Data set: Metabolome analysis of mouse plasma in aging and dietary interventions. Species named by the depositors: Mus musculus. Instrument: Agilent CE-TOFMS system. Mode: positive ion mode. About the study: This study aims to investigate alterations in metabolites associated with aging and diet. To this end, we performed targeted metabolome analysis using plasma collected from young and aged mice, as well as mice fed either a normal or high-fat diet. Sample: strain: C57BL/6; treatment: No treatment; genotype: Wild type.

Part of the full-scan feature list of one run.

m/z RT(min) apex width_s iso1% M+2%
66.728 11.77 4.2e3 5 - -
377.323 11.77 3.3e3 4 - -
93.050 11.78 4.7e3 91 - -
191.142 11.78 2.9e3 3 - -
66.630 11.79 4.4e3 3 - -
67.399 11.79 2.6e3 9 - -
64.975 11.82 2.8e3 13 - -
457.347 11.82 2.6e3 19 - -
68.023 11.83 3.8e3 3 - -
134.035 11.83 2.5e3 7 - -
66.253 11.84 8.0e3 6 - -
67.276 11.85 2.9e3 10 - -
97.216 11.85 2.2e3 4 - -
67.513 11.85 2.1e3 11 - -
64.019 11.87 2.6e3 8 - -
87.082 11.87 2.5e3 20 - -
165.063 11.88 7.1e3 33 - -
153.036 11.88 6.6e3 9 - -
135.024 11.88 3.9e3 4 - -
67.181 11.88 3.4e3 3 - -
64.016 11.88 2.6e3 10 - -
66.024 11.89 8.7e3 3 - -
84.960 11.89 3.0e3 58 - -
101.009 11.89 2.1e3 4 - -
66.997 11.90 3.4e3 7 - -
87.077 11.90 2.4e3 6 - -
67.257 11.93 2.8e3 3 - -
83.149 11.93 2.5e3 23 - -
66.912 11.95 3.4e3 5 - -
297.246 11.95 2.4e3 5 - -
66.029 11.96 8.7e3 4 - -
66.710 11.96 4.1e3 11 - -
377.324 11.96 3.1e3 9 - -
51.105 11.98 2.4e3 73 - -
69.055 12.02 8.3e3 482 - -
267.235 12.02 2.2e3 11 - -
369.296 12.04 3.9e3 5 - -
66.884 12.04 3.5e3 6 - -
84.963 12.06 2.3e3 7 - -
377.330 12.07 3.0e3 4 - -
64.020 12.07 2.9e3 3 - -
66.776 12.08 3.9e3 3 - -
152.130 12.10 3.1e3 329 - -
67.261 12.10 2.8e3 5 - -
197.224 12.10 2.5e3 14 - -
66.662 12.12 4.3e3 5 - -
182.033 12.12 3.0e3 8 - -
66.860 12.13 3.5e3 6 - -
67.171 12.13 3.4e3 7 - -
83.150 12.13 2.4e3 11 - -
68.076 12.14 2.6e3 11 - -
162.991 12.15 5.2e3 18 - -
68.020 12.15 4.6e3 17 - -
135.028 12.16 3.6e3 16 - -
67.285 12.16 2.8e3 3 - -
164.985 12.16 2.6e3 89 - -
203.079 12.17 2.6e3 90 - -
67.427 12.17 2.4e3 5 - -
457.354 12.18 3.1e3 52 - -
64.984 12.18 2.8e3 8 - -
66.324 12.19 6.8e3 6 - -
66.964 12.19 3.1e3 5 - -
267.229 12.19 2.8e3 18 - -
182.038 12.25 3.0e3 4 - -
531.385 12.25 2.4e3 19 - -
165.059 12.26 6.4e3 13 - -
135.024 12.26 3.4e3 11 - -
117.010 12.26 2.6e3 6 - -
369.296 12.27 4.1e3 10 - -
93.054 12.27 4.1e3 11 - -
197.229 12.27 2.3e3 12 - -
66.230 12.28 8.3e3 7 - -
165.063 12.28 6.3e3 13 - -
67.162 12.28 3.4e3 4 - -
66.842 12.29 3.7e3 5 - -
68.067 12.29 2.8e3 7 - -
101.009 12.29 2.3e3 28 - -
197.224 12.30 2.5e3 14 - -
67.304 12.33 2.7e3 7 - -
64.914 12.33 2.2e3 8 - -
162.991 12.34 4.6e3 33 - -
165.015 12.34 2.8e3 89 - -
64.891 12.34 2.4e3 8 - -
267.229 12.34 2.3e3 13 - -
64.803 12.36 2.2e3 5 - -
377.330 12.37 3.1e3 37 - -
66.230 12.38 8.2e3 5 - -
66.427 12.38 5.8e3 8 - -
83.149 12.38 2.5e3 5 - -
66.559 12.39 5.3e3 6 - -
68.014 12.40 4.1e3 4 - -
297.239 12.40 2.7e3 29 - -
66.333 12.42 6.7e3 7 - -
297.246 12.43 2.6e3 9 - -
87.081 12.44 2.5e3 15 - -
267.235 12.44 2.2e3 4 - -
197.229 12.44 2.1e3 6 - -
116.986 12.45 4.5e3 6 - -
84.077 12.45 2.4e3 47 - -
64.016 12.46 2.6e3 4 - -
116.108 12.49 5.6e3 4 - -
118.120 12.49 2.6e3 6 - -
51.106 12.49 2.4e3 69 - -
107.069 12.50 3.7e3 23 - -
197.224 12.50 2.5e3 4 - -
67.219 12.52 3.0e3 6 - -
83.149 12.54 2.7e3 33 - -
116.986 12.56 3.8e3 3 - -
425.213 12.57 7.0e3 138 - -
66.747 12.57 4.2e3 5 - -
64.019 12.57 2.6e3 5 - -
369.302 12.59 4.8e3 45 - -
97.203 12.59 2.4e3 6 - -
87.042 12.60 3.2e3 153 - -
146.119 12.60 2.2e3 3 - -
67.484 12.62 2.3e3 13 - -
153.031 12.64 7.2e3 17 - -
67.012 12.64 3.0e3 7 - -
297.239 12.64 2.7e3 10 - -
429.320 12.64 2.4e3 220 - -
148.098 12.64 2.3e3 4 - -
457.354 12.66 3.1e3 43 - -
66.493 12.67 5.2e3 10 - -
66.898 12.68 3.5e3 5 - -
66.484 12.69 5.5e3 12 - -
66.700 12.69 4.1e3 9 - -
93.054 12.70 4.3e3 6 - -
90.979 12.70 2.1e3 75 - -
66.230 12.72 8.5e3 29 - -
66.743 12.72 4.2e3 5 - -
67.351 12.72 2.6e3 4 - -
267.235 12.73 2.5e3 10 - -
64.980 12.74 2.7e3 5 - -
84.959 12.75 2.8e3 31 - -
377.323 12.76 3.0e3 5 - -
87.081 12.76 2.4e3 6 - -
67.162 12.77 3.6e3 7 - -
457.346 12.79 2.6e3 5 - -
267.229 12.79 2.5e3 15 - -
129.033 12.80 7.0e3 5 - -
66.691 12.80 4.1e3 5 - -
97.221 12.80 2.3e3 8 - -
97.171 12.82 4.7e3 13 - -
84.962 12.82 2.3e3 9 - -
162.991 12.83 4.8e3 14 - -
93.050 12.83 4.1e3 13 - -
135.028 12.83 3.4e3 12 - -
425.220 12.84 5.9e3 5 - -
67.021 12.85 3.2e3 7 - -
64.942 12.86 2.3e3 7 - -
153.031 12.87 6.8e3 3 - -
64.016 12.87 2.7e3 9 - -
97.212 12.87 2.4e3 6 - -
66.879 12.88 3.6e3 5 - -
66.823 12.89 3.7e3 5 - -
84.073 12.89 2.4e3 4 - -
197.224 12.90 2.5e3 12 - -
116.986 12.92 5.0e3 9 - -
139.051 12.92 4.4e3 6 - -
87.081 12.92 2.5e3 21 - -
385.299 12.93 2.3e3 8 30 -
210.137 12.94 5.4e3 4 - -
77.048 12.94 3.3e3 3 - -
67.446 12.94 2.3e3 3 - -
64.877 12.94 2.2e3 5 - -
369.296 12.95 4.1e3 5 - -
297.239 12.95 2.9e3 15 - -
68.021 12.97 4.4e3 41 - -
67.181 12.97 3.5e3 5 - -
107.073 12.97 3.5e3 11 - -
129.029 12.99 7.1e3 14 - -
64.020 12.99 2.5e3 4 - -
67.442 12.99 2.4e3 5 - -
67.465 12.99 2.3e3 7 - -
101.009 13.03 2.7e3 35 - -
165.063 13.04 6.9e3 32 - -
67.513 13.04 2.4e3 7 - -
137.032 13.04 2.3e3 14 - -
87.077 13.04 2.2e3 8 - -
66.531 13.05 5.0e3 11 - -
107.069 13.08 3.9e3 9 - -
267.229 13.08 2.4e3 15 - -
421.355 13.08 2.3e3 110 - -
369.295 13.09 4.2e3 5 - -
153.031 13.10 7.1e3 15 - -
377.330 13.10 3.3e3 51 - -
153.036 13.12 6.9e3 15 - -
66.559 13.12 5.0e3 7 - -
457.345 13.12 2.3e3 3 - -
83.150 13.13 2.8e3 75 - -
67.361 13.16 2.5e3 9 - -
129.029 13.22 7.0e3 15 - -
107.073 13.22 3.3e3 5 - -
134.039 13.22 2.8e3 39 - -
297.246 13.23 2.3e3 7 - -
68.017 13.24 4.1e3 5 - -
107.069 13.24 4.0e3 51 - -
66.879 13.24 3.5e3 6 - -
162.991 13.27 5.3e3 93 - -
369.302 13.27 4.6e3 8 - -
135.028 13.27 3.6e3 17 - -
66.015 13.28 8.6e3 5 - -
457.354 13.28 2.8e3 9 - -
93.050 13.30 4.9e3 53 - -
369.296 13.30 4.2e3 17 - -
87.046 13.30 2.8e3 7 - -
197.224 13.32 2.3e3 10 - -
66.404 13.33 6.2e3 5 - -
97.172 13.33 3.6e3 13 - -
67.408 13.33 2.4e3 6 - -
97.217 13.33 2.3e3 4 - -
425.213 13.34 6.9e3 38 - -
66.714 13.36 4.3e3 7 - -
165.059 13.37 6.2e3 8 - -
197.229 13.38 2.4e3 3 - -
117.010 13.39 2.8e3 8 - -
161.059 13.40 2.7e3 33 - -
161.054 13.42 2.9e3 7 - -
68.072 13.42 2.7e3 7 - -
421.355 13.43 2.5e3 83 - -
457.347 13.45 2.4e3 6 - -
67.427 13.46 2.4e3 7 - -
64.821 13.47 2.2e3 13 - -
165.059 13.48 6.6e3 7 - -
135.026 13.48 3.5e3 20 - -
67.199 13.50 3.4e3 3 - -
67.304 13.50 2.5e3 7 - -
67.418 13.50 2.5e3 7 - -
129.029 13.52 8.1e3 10 - -
197.224 13.53 2.3e3 21 - -
68.080 13.54 2.7e3 5 - -
97.172 13.56 3.8e3 14 - -
87.080 13.56 2.9e3 31 - -
66.662 13.59 4.1e3 3 - -
84.073 13.62 2.2e3 5 - -
377.323 13.63 3.0e3 4 - -
67.304 13.63 2.6e3 5 - -
67.021 13.64 3.4e3 5 - -
67.238 13.65 2.7e3 5 - -
66.780 13.66 3.8e3 5 - -
66.837 13.67 3.5e3 6 - -
129.033 13.68 7.6e3 5 - -
144.140 13.68 7.5e3 5 - -
66.917 13.69 3.5e3 8 - -
67.560 13.70 2.2e3 7 - -
165.063 13.72 6.8e3 11 - -
67.026 13.72 3.1e3 8 - -
84.963 13.72 2.3e3 9 - -
66.964 13.73 3.1e3 6 - -
377.330 13.74 3.1e3 25 - -
84.959 13.74 2.9e3 77 - -
67.361 13.75 2.6e3 8 - -
66.230 13.76 8.5e3 8 - -
66.507 13.76 5.0e3 5 - -
129.029 13.77 7.5e3 11 - -
130.158 13.77 4.7e3 5 - -
67.200 13.77 3.2e3 5 - -
153.035 13.78 6.6e3 8 - -
66.997 13.78 3.1e3 9 - -
117.010 13.78 2.7e3 5 - -
116.986 13.79 4.7e3 5 - -
67.460 13.79 2.4e3 5 - -
64.933 13.79 2.4e3 4 - -
87.080 13.80 2.7e3 21 - -
197.229 13.82 2.2e3 7 - -
309.170 13.83 7.2e3 5 - -
64.984 13.85 2.7e3 9 - -
457.346 13.85 2.4e3 5 - -
84.077 13.88 2.2e3 65 - -
116.997 13.89 4.6e3 7 - -
197.224 13.89 2.7e3 15 - -
67.527 13.89 2.2e3 9 - -
107.073 13.90 3.5e3 12 - -
66.465 13.92 5.4e3 7 - -
68.021 13.92 4.3e3 39 - -
64.020 13.92 2.5e3 9 - -
457.354 13.94 3.1e3 32 - -
122.059 13.94 2.2e3 17 - -
147.041 13.97 5.3e3 483 - -
97.172 13.98 6.5e3 63 - -
101.009 13.99 2.5e3 25 - -
297.239 14.00 3.2e3 33 - -
67.456 14.02 2.3e3 9 - -
66.804 14.03 3.6e3 9 - -
267.229 14.05 2.8e3 47 - -
457.354 14.05 2.5e3 7 - -
135.028 14.06 3.1e3 8 - -
164.985 14.08 2.7e3 119 - -
66.587 14.09 4.6e3 7 - -
107.073 14.09 3.5e3 7 - -
64.018 14.10 2.6e3 9 - -
91.051 14.12 6.1e3 5 - -
224.151 14.12 5.6e3 5 - -
67.408 14.13 2.5e3 7 - -
66.658 14.14 4.3e3 5 - -
93.050 14.14 4.1e3 15 - -
67.002 14.14 3.0e3 7 - -
457.346 14.14 2.5e3 5 - -
137.032 14.14 2.3e3 64 - -
67.484 14.17 2.3e3 8 - -
64.762 14.17 2.1e3 5 - -
67.323 14.19 2.6e3 3 - -
87.077 14.19 2.3e3 7 - -
165.063 14.20 6.3e3 28 - -
51.105 14.20 2.4e3 78 - -
67.465 14.20 2.2e3 3 - -
64.868 14.22 2.2e3 8 - -
457.354 14.23 2.7e3 11 - -
64.933 14.23 2.3e3 7 - -
66.324 14.25 6.6e3 9 - -
64.016 14.25 3.2e3 16 - -
68.021 14.27 4.1e3 20 - -
66.776 14.27 3.8e3 5 - -
297.246 14.27 2.7e3 9 - -
101.009 14.27 2.3e3 10 - -
129.033 14.29 6.5e3 11 - -
107.073 14.29 3.7e3 6 - -
297.239 14.29 2.9e3 13 - -
66.823 14.32 3.6e3 3 - -
67.276 14.32 2.9e3 4 - -
122.058 14.32 2.3e3 23 - -
66.258 14.33 7.6e3 7 - -
66.691 14.33 4.1e3 6 - -
165.015 14.33 2.7e3 119 - -
66.282 14.35 7.4e3 5 - -
134.039 14.35 2.8e3 157 - -
67.238 14.36 2.8e3 7 - -
64.849 14.36 2.2e3 4 - -
66.540 14.37 5.0e3 3 - -
161.054 14.37 2.4e3 5 - -
129.029 14.38 8.3e3 27 - -
152.130 14.38 3.1e3 159 - -
67.342 14.38 2.6e3 6 - -
67.470 14.38 2.3e3 3 - -
93.050 14.39 4.5e3 21 - -
66.597 14.40 4.7e3 5 - -
267.229 14.40 2.2e3 9 - -
87.080 14.42 2.7e3 38 - -
369.302 14.45 4.4e3 61 - -
429.320 14.45 2.4e3 45 - -
165.059 14.46 6.5e3 7 - -
135.024 14.46 3.2e3 6 - -
134.035 14.46 2.4e3 9 - -
135.028 14.47 3.2e3 25 - -
116.986 14.48 4.7e3 11 - -
101.009 14.48 2.3e3 21 - -
184.170 14.49 4.0e3 5 - -
197.224 14.49 2.5e3 13 - -
377.330 14.52 2.8e3 31 - -
243.182 14.53 2.9e3 8 - -
67.408 14.53 2.4e3 6 - -
67.527 14.56 2.3e3 6 - -
67.498 14.56 2.3e3 6 - -
203.085 14.58 2.7e3 7 - -
66.029 14.59 8.6e3 5 - -
107.069 14.60 3.6e3 15 - -
202.480 14.62 3.4e3 5 - -
65.991 14.64 8.7e3 4 - -
116.986 14.65 4.5e3 6 - -
66.926 14.65 3.4e3 4 - -
68.072 14.65 2.4e3 7 - -
197.224 14.66 2.4e3 18 - -
162.996 14.67 3.8e3 7 - -
107.069 14.68 3.2e3 3 - -
67.408 14.68 2.4e3 5 - -
67.389 14.73 2.5e3 4 - -
457.354 14.74 3.0e3 36 - -
162.991 14.75 3.9e3 15 - -
297.245 14.75 2.4e3 3 - -
101.009 14.75 2.4e3 19 - -
66.362 14.77 6.2e3 3 - -
64.017 14.77 3.0e3 41 - -
107.072 14.79 3.8e3 16 16 -
83.149 14.79 2.6e3 35 - -
68.015 14.80 4.0e3 15 - -
66.752 14.80 4.0e3 8 - -
425.213 14.83 6.7e3 109 - -
66.993 14.83 3.2e3 7 - -
129.033 14.85 7.1e3 11 - -
425.220 14.87 6.3e3 5 - -
135.024 14.88 3.2e3 6 - -
267.229 14.88 2.6e3 21 - -
153.035 14.89 6.9e3 3 - -
66.540 14.92 4.9e3 6 - -
67.002 14.92 3.1e3 3 - -
377.323 14.92 3.1e3 3 - -
66.917 14.93 3.4e3 6 - -
297.239 14.93 2.7e3 27 - -
122.059 14.93 2.4e3 69 - -
137.032 14.95 2.4e3 53 - -
67.181 14.98 3.1e3 3 - -
135.028 14.99 3.4e3 21 - -
267.235 14.99 2.2e3 13 - -
66.254 15.00 7.7e3 5 - -
377.330 15.02 3.0e3 15 - -
66.846 15.03 3.5e3 5 - -
129.029 15.04 7.9e3 46 - -
107.069 15.05 4.2e3 27 - -
117.010 15.05 2.4e3 7 - -
216.197 15.06 4.4e3 6 - -
